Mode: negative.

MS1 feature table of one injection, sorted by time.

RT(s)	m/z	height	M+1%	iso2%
104	897.935	1.4e1	-	-
104	632.973	1.2e1	-	-
104	539.905	1.1e1	-	-
104	147.023	4.1e0	-	-
105	1224.043	3.9e1	-	-
105	822.120	3.6e1	-	-
105	928.942	2.9e1	-	-
105	227.021	2.3e1	-	-
105	226.880	2.1e1	-	-
105	528.010	1.7e1	-	-
105	540.902	1.6e1	-	-
105	168.888	1.5e1	-	-
105	667.103	1.3e1	-	-
105	834.956	1.1e1	-	-
105	191.993	9.1e0	-	-
105	825.988	2.6e1	-	-
105	225.985	2.5e1	-	-
105	1226.021	1.7e1	-	-
105	1084.151	1.6e1	-	-
105	980.862	1.2e1	-	-
106	827.987	2.2e1	-	-
106	404.032	1.3e1	-	-
106	167.878	1.3e1	-	-
106	408.010	8.1e0	-	-
106	587.984	1.2e1	-	-
106	540.051	1.0e1	-	-
106	914.251	8.1e0	-	-
106	512.928	6.1e0	-	-
106	327.904	5.1e0	-	-
107	183.010	1.7e1	-	-
108	102.055	1.0e1	-	-
109	128.034	2.9e1	-	-
109	152.898	1.3e1	-	-
109	132.867	6.1e0	-	-
110	103.919	1.0e1	-	-
110	102.948	1.1e1	-	-
112	1177.354	1.1e1	-	-
112	120.990	8.6e0	-	-
113	383.113	1.1e1	-	-
113	767.234	8.1e0	-	-
113	480.046	6.1e0	-	-
114	232.979	1.0e1	-	-
114	405.075	9.1e0	-	-
116	306.070	1.5e1	-	-
116	114.944	5.1e0	-	-
116	138.009	4.2e0	-	-
117	178.047	2.6e1	-	-
117	183.012	1.5e1	-	-
117	146.941	7.1e0	-	-
117	103.921	7.1e0	-	-
117	132.875	5.1e0	-	-
117	136.861	3.0e0	-	-
118	145.933	9.3e0	-	-
118	206.971	7.1e0	-	-
118	558.097	7.1e0	-	-
118	151.914	3.0e0	-	-
119	516.159	3.5e1	-	-
119	568.061	1.9e1	-	-
119	128.032	6.1e0	-	-
120	102.952	1.2e1	-	-
120	156.889	6.1e0	-	-
120	103.917	1.2e1	-	-
121	295.097	2.4e1	-	-
121	358.019	2.2e1	-	-
121	565.037	2.0e1	-	-
121	1007.255	1.3e1	-	-
121	152.896	1.2e1	-	-
121	1232.350	3.0e0	-	-
122	134.863	6.8e0	-	-
122	102.947	1.6e1	-	-
123	111.007	4.1e0	-	-
123	116.927	1.4e1	-	-
124	130.085	2.3e1	-	-
124	156.882	4.1e0	-	-
124	162.975	1.1e1	-	-
124	178.975	5.1e0	-	-
124	272.074	3.0e0	-	-
125	134.986	9.1e0	-	-
125	164.893	6.1e0	-	-
125	479.026	5.1e0	-	-
125	112.985	4.1e0	-	-
127	183.013	1.6e1	-	-
127	1007.274	1.1e1	-	-
127	843.058	1.5e1	-	-
127	162.889	1.2e1	-	-
127	162.981	8.1e0	-	-
127	156.947	4.1e0	-	-
128	226.880	7.6e0	-	-
128	103.916	9.7e0	-	-
128	229.017	7.1e0	-	-
130	145.930	5.1e0	-	-
131	173.856	4.1e0	-	-
131	739.093	4.1e0	-	-
131	342.080	8.1e0	-	-
131	178.848	3.0e0	-	-
132	436.040	3.6e1	-	-
132	134.986	1.1e1	-	-
132	113.025	6.1e0	-	-
132	485.026	2.0e0	-	-
132	436.030	3.7e1	-	-
132	103.919	1.3e1	-	-
132	396.022	1.2e1	-	-
132	592.873	4.1e0	-	-
132	425.091	4.1e0	-	-
132	146.887	3.0e0	-	-
134	102.944	1.4e1	-	-
134	118.992	9.1e0	-	-
134	306.066	8.1e0	-	-
134	138.010	4.1e0	-	-
135	414.010	2.1e1	-	-
136	152.891	3.4e1	-	-
137	145.051	3.0e1	-	-
137	1137.178	2.5e1	-	-
137	829.048	2.1e1	-	-
137	907.131	1.8e1	-	-
137	898.957	3.5e1	-	-
137	862.997	3.1e1	-	-
137	373.428	2.9e1	-	-
137	1136.145	2.9e1	-	-
137	455.996	2.2e1	-	-
137	101.024	1.7e1	-	-
137	1141.112	1.7e1	-	-
137	1146.086	1.6e1	-	-
137	791.002	1.1e1	-	-
137	637.937	1.0e1	-	-
137	871.990	9.1e0	-	-
137	1195.001	8.1e0	-	-
138	794.008	3.9e1	-	-
138	1181.030	3.4e1	-	-
138	870.086	3.1e1	-	-
138	176.002	3.0e1	-	-
138	243.008	2.6e1	-	-
138	418.046	2.3e1	-	-
138	191.994	2.2e1	-	-
138	128.930	2.0e1	-	-
138	1626.057	1.8e1	-	-
138	621.882	1.6e1	-	-
138	789.008	1.6e1	-	-
138	168.888	1.4e1	-	-
138	179.884	1.4e1	-	-
138	882.960	1.1e1	-	-
139	555.986	3.8e1	-	-
139	276.978	3.2e1	-	-
139	325.099	1.3e1	-	-
139	869.939	8.3e0	-	-
140	345.908	2.7e1	-	-
140	466.962	2.7e1	-	-
140	210.896	9.6e0	-	-
142	162.984	6.1e0	-	-
143	102.946	1.6e1	-	-
144	481.057	2.5e1	-	-
145	183.013	1.5e1	-	-
145	119.046	3.5e1	-	-
145	150.028	1.6e1	-	-
145	368.977	1.4e1	-	-
145	103.923	1.0e1	-	-
145	115.917	6.8e0	-	-
146	147.040	1.4e1	-	-
147	705.147	2.2e1	-	-
147	468.960	1.2e1	-	-
147	306.083	5.3e0	-	-
148	113.024	2.0e1	-	-
148	161.043	3.2e1	-	-
148	358.008	2.1e1	-	-
148	611.130	1.1e1	-	-
149	103.925	8.8e0	-	-
149	134.988	6.1e0	-	-
149	453.967	5.2e0	-	-
149	116.928	1.8e1	-	-
149	512.922	3.0e0	-	-
150	119.036	6.1e0	-	-
150	147.891	4.1e0	-	-
150	102.949	1.6e1	-	-
151	125.878	2.0e0	-	-
152	116.924	1.9e1	-	-
152	206.971	9.1e0	-	-
152	103.915	6.9e0	-	-
152	431.989	3.9e1	-	-
152	161.048	1.2e1	-	-
152	389.007	6.1e0	-	-
152	132.863	5.1e0	-	-
153	375.041	3.2e1	-	-
154	438.035	1.6e1	-	-
154	220.007	1.4e1	-	-
154	145.932	6.8e0	-	-
154	541.096	3.0e0	-	-
155	341.084	2.7e1	-	-
155	116.928	1.8e1	-	-
155	196.887	3.0e0	-	-
155	481.041	2.3e1	-	-
156	423.013	7.1e0	-	-
156	134.987	9.1e0	-	-
156	530.031	5.1e0	-	-
157	342.109	3.0e0	-	-
157	196.872	3.0e0	-	-
157	183.881	2.0e0	-	-
157	431.115	2.8e1	-	-
158	103.921	8.1e0	-	-
158	183.012	2.3e1	-	-
158	1334.908	2.0e0	-	-
